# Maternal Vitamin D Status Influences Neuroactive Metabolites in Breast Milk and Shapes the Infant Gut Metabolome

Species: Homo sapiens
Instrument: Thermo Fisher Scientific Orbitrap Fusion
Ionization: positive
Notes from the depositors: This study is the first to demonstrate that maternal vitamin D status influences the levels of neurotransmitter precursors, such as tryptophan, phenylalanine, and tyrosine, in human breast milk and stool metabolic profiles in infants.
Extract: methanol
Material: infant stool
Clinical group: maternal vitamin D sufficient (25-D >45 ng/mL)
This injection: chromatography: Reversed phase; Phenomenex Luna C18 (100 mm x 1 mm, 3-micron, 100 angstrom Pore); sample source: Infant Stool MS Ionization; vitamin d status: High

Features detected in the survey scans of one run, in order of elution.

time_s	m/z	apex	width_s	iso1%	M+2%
197	132.0988	2.9e4	10	-	-
197	137.0597	1.8e4	29	-	-
198	158.0448	2.0e4	20	-	-
198	314.0845	1.9e4	13	-	-
199	293.1060	4.3e4	12	-	-
199	424.2004	1.9e4	17	-	-
201	423.1969	9.9e4	17	-	-
201	371.3287	6.8e4	26	-	-
205	371.2995	4.1e4	6	-	-
207	132.0988	4.6e4	5	-	-
209	502.4095	1.3e5	30	-	-
209	371.3002	5.7e4	4	24	-
209	176.0917	2.2e4	28	-	-
210	294.1183	1.8e4	22	-	-
210	503.4129	4.3e4	30	-	-
212	134.1061	2.2e4	29	-	-
213	188.1281	2.0e4	33	-	-
213	261.1444	1.8e4	11	-	-
214	259.0924	4.5e4	13	-	-
214	132.0989	3.2e4	8	-	-
214	229.9746	6.0e4	18	-	-
214	274.9722	2.3e4	17	-	-
215	371.3287	7.0e4	17	-	-
215	132.1051	2.7e4	14	-	-
217	282.0832	2.6e4	15	-	-
218	154.0247	2.5e4	16	-	-
219	162.0761	6.0e4	18	-	-
219	154.0377	2.0e4	18	-	-
220	371.3007	5.4e4	7	30	-
226	371.3004	5.3e4	5	-	-
230	281.1430	3.5e4	24	-	-
231	371.3298	7.3e4	1	-	-
231	371.3005	6.9e4	12	-	-
234	371.3286	5.4e4	11	-	-
236	212.0529	2.3e4	16	-	-
237	172.0604	5.9e4	18	-	-
238	191.0744	2.2e4	18	-	-
238	337.0216	2.8e4	31	-	-
238	289.9718	2.3e4	26	-	-
239	308.2152	1.9e4	277	-	-
